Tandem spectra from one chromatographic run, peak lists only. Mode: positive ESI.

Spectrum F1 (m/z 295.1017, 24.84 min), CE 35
m/e|RelativeIntensity
259.1359|100
114.9872|90
277.1631|68
144.9771|50
241.0192|47
132.9226|44
96.9870|40
276.3408|30
249.1365|24
174.8728|15
205.0074|15
126.9998|13
271.2850|13
169.1232|12
228.0786|10
222.9651|9
162.9482|8
160.9755|7
250.0301|6
217.0034|4
193.0311|4

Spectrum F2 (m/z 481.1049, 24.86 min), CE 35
m/e|RelativeIntensity
352.1078|100
463.1999|7

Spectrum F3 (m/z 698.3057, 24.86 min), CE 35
m/e|RelativeIntensity
566.2067|100
567.5046|96
683.1332|57
336.0310|55
609.6075|31
621.2851|26
680.5903|24
434.1278|23
607.9897|21
529.9392|16

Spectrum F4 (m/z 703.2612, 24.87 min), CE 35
m/e|RelativeIntensity
693.5727|100
363.1771|89
362.0886|83
685.4006|68
482.3250|65
440.5090|63
345.2784|51
532.8769|36
383.2704|35
686.0491|30
364.9265|25

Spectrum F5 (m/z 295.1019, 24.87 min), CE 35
m/e|RelativeIntensity
259.0378|100
114.9654|90
277.1200|64
145.0638|50
241.0074|44
132.9400|41
97.0099|36
249.0662|14
175.1086|11
205.0020|11
223.0078|9
169.1043|8
126.9669|8
162.8227|6
250.0409|6
161.1010|6
271.2204|5
217.0736|5
190.1345|5
228.2120|4
166.0600|4

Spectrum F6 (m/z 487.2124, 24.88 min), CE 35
m/e|RelativeIntensity
147.1148|100
468.7304|86
358.2119|74
455.1715|40
462.6636|40
317.1693|33
469.4084|32
211.2217|29
371.6634|24
413.3566|22
422.3316|21
314.1921|19
245.2046|16
320.8923|16
339.3746|14
222.1071|12
184.1691|12
170.8968|10
464.3503|9
315.9633|9
440.7221|8
423.1352|8
370.2826|7
367.4518|6
280.2654|5
241.9940|5
254.1179|5

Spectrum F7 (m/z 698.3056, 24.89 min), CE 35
m/e|RelativeIntensity
530.2128|100
360.2391|42

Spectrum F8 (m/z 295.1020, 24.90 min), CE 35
m/e|RelativeIntensity
259.0061|100
115.0007|82
277.0579|76
145.0071|54
132.9830|53
241.1029|38
96.9581|35
174.9875|16
204.9614|13
168.9739|11
276.2525|10
127.0206|7
222.9507|7
249.1548|6
161.0986|5
271.2061|5
216.9957|4

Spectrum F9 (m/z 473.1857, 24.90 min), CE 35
m/e|RelativeIntensity
264.1323|100
294.8221|34
339.8826|25
265.1763|11
174.0053|11
259.0746|10
340.9963|7
426.3024|7
427.2904|7
409.3608|5
429.3896|5
455.0530|5
325.0450|5

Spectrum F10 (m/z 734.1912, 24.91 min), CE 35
m/e|RelativeIntensity
526.1350|100
394.0857|93
364.2242|48
496.2740|26
396.0798|23
444.2786|16
602.1032|11
280.1123|10
258.0392|8

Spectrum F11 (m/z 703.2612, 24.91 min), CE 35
m/e|RelativeIntensity
365.2242|100
497.2365|73
441.1096|13
600.2697|12
307.2034|11
450.9970|10
571.2883|7
319.3499|6
289.1597|6
688.3683|6
363.0887|5
334.9649|5

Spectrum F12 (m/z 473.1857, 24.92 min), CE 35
m/e|RelativeIntensity
264.0596|100
295.0674|20
258.7309|17
368.8440|11
265.1792|9
426.1092|7
174.1445|6
294.2951|5
454.4271|4
368.0157|4

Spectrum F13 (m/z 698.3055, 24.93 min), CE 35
m/e|RelativeIntensity
530.2479|100
360.1638|27

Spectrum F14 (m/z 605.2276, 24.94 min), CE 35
m/e|RelativeIntensity
265.1208|100
295.1392|70
473.2310|36
345.0425|30
487.4343|27
445.2439|24
374.3143|23
396.0461|23
588.5732|23
476.2090|21
333.9273|20
515.2004|17
395.0216|16
266.0694|15
586.8631|15
569.1021|11
258.1132|9
399.1215|9
228.9217|8
340.7014|6
570.3442|6
433.3174|5

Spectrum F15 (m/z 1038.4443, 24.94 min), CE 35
m/e|RelativeIntensity
758.1327|100
809.2278|49
907.7450|19

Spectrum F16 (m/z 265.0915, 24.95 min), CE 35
m/e|RelativeIntensity
228.9623|100
246.9668|47
144.9817|11
132.9901|6
148.9694|4

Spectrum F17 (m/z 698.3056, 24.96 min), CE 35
m/e|RelativeIntensity
434.3251|100

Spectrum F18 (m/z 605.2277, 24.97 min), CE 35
m/e|RelativeIntensity
264.9387|100
294.8386|77
586.5749|41
396.2194|29
229.0352|26
528.4236|23
432.3785|21
240.7645|18
472.2524|16
306.7274|14
296.1092|13
246.9803|13
458.1807|12
330.3553|12
433.9347|12
457.0449|12
311.3607|11
523.7095|11
340.9059|10
587.4909|10
475.0508|10
434.8375|9
527.1270|8
359.9763|8
491.4857|6
259.8954|6
323.3049|5
476.3453|5
558.2491|5

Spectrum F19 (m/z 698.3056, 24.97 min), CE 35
m/e|RelativeIntensity
530.1907|100
360.1641|47

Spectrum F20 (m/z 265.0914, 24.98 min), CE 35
m/e|RelativeIntensity
228.9429|100
246.9294|51
145.0505|9
148.9574|5
210.9197|5

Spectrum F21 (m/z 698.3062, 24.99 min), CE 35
m/e|RelativeIntensity
474.2769|100
476.3113|70

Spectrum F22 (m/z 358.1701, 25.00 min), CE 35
m/e|RelativeIntensity
294.9628|100
340.7402|51
258.8873|37
294.3401|23
208.7802|13
115.0277|9
257.8600|6
339.8097|5

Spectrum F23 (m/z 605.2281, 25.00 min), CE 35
m/e|RelativeIntensity
264.9069|100
294.9355|69
264.1261|40
229.0628|34
368.4100|31
434.8441|28
472.3294|21
473.3301|18
223.2844|13
259.0518|13
587.3765|9
295.8217|9
455.2251|9
548.7885|8
341.0040|8
395.4855|7
241.0125|7
492.5212|6
561.4333|6
570.4526|5
427.0861|5
471.2588|5
266.1790|5
308.2971|5
539.2520|4

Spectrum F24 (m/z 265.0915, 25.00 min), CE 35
m/e|RelativeIntensity
228.9451|100
246.9601|47
144.9637|7
132.9848|5
211.0538|5
149.0549|5

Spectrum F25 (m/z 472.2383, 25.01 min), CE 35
m/e|RelativeIntensity
264.1349|100
294.9673|40
339.7589|13
368.0759|11
174.1075|6
426.1319|5

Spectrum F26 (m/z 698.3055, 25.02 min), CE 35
m/e|RelativeIntensity
476.1151|100
608.5989|41
522.5571|31
434.3323|17
245.0186|14

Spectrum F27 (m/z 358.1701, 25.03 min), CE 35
m/e|RelativeIntensity
295.1346|100
340.7178|61
258.8643|46
208.8855|14
114.9409|8
339.8872|7
257.7614|4

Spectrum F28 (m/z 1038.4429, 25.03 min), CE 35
m/e|RelativeIntensity
775.5965|100
702.4174|25

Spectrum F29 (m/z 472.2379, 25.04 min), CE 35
m/e|RelativeIntensity
264.0580|100
294.9835|35
339.8497|26
258.9141|15
174.1142|11
426.2807|7
258.1906|6
241.1223|6
368.1560|6
302.2280|5
323.0910|4

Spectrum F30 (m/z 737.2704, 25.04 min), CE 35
m/e|RelativeIntensity
264.9594|100
700.5394|100
428.3068|76
608.2532|66
587.5120|24
427.4119|24
660.2721|19
389.3782|17
679.0068|13

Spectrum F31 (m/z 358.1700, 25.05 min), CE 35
m/e|RelativeIntensity
294.9166|100
340.7349|43
258.7296|33
294.3048|19
208.8976|13
114.9174|6

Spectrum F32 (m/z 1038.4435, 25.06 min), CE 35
m/e|RelativeIntensity
789.5468|100
550.9702|38

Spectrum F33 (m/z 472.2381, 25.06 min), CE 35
m/e|RelativeIntensity
264.1102|100
294.9329|36
339.6840|19
368.0691|17
174.0074|13
425.1588|9
208.9967|8
453.7993|6
426.1499|6
340.6648|6

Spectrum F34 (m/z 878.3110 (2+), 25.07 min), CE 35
m/e|RelativeIntensity
788.3165|100
400.1016|39
570.0859|28

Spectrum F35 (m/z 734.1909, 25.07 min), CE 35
m/e|RelativeIntensity
394.1585|100
526.0599|86
644.2484|69
496.3779|34
618.3090|30
533.3001|16
364.1084|13
470.3661|9
502.3224|8
444.3990|7
375.9525|7
653.6027|7
707.5810|6
601.9791|6
541.2658|6
300.2979|6
489.9893|5
435.6545|5

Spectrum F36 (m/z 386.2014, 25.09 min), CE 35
m/e|RelativeIntensity
295.0278|100
258.7488|80
296.2145|44
188.1272|39
223.9985|31
368.3091|30
206.0029|23
114.8931|23
365.9157|22
350.0962|19
159.9599|13
294.2773|13
239.2876|8
297.2669|8
265.1262|7
286.9797|5
367.1508|5
322.9302|5
305.0280|5
132.8947|5
231.1494|4

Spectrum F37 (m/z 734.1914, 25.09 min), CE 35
m/e|RelativeIntensity
526.1257|100
394.0420|89
363.9442|77
683.4266|25
375.8724|19
601.9728|17
507.9815|14
394.9379|11
241.1497|10
496.1891|10
436.2237|7
258.0367|6
346.4130|6
571.1174|6
471.3137|5
438.4288|5

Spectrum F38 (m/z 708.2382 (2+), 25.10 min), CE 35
m/e|RelativeIntensity
498.1818|100
545.3065|69
499.0656|64
537.5823|59
493.0630|56
454.3440|40
366.8843|34
367.5592|30
644.4355|29
689.4474|28
635.6906|18
364.1062|16
1054.0587|16
575.1558|16
539.1019|9

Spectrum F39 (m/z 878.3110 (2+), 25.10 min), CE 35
m/e|RelativeIntensity
443.3041|100
860.1271|93
496.1108|89
575.0955|62
675.1951|41
526.2636|29
585.3365|17

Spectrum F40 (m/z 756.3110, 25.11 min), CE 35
m/e|RelativeIntensity
691.2137|100
627.5034|72
681.1502|49
417.0507|46
452.3089|37
547.6239|32
591.4871|29

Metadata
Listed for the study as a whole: Petroselinum crispum, blank sample
Mass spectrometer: LTQ-FT (Thermo Fisher Scientific)
This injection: cultivar: Paramount; treatment: cultivation shelf grown; tissue: root; organism: Petroselinum crispum
Data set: LC-MS analysis of parsley
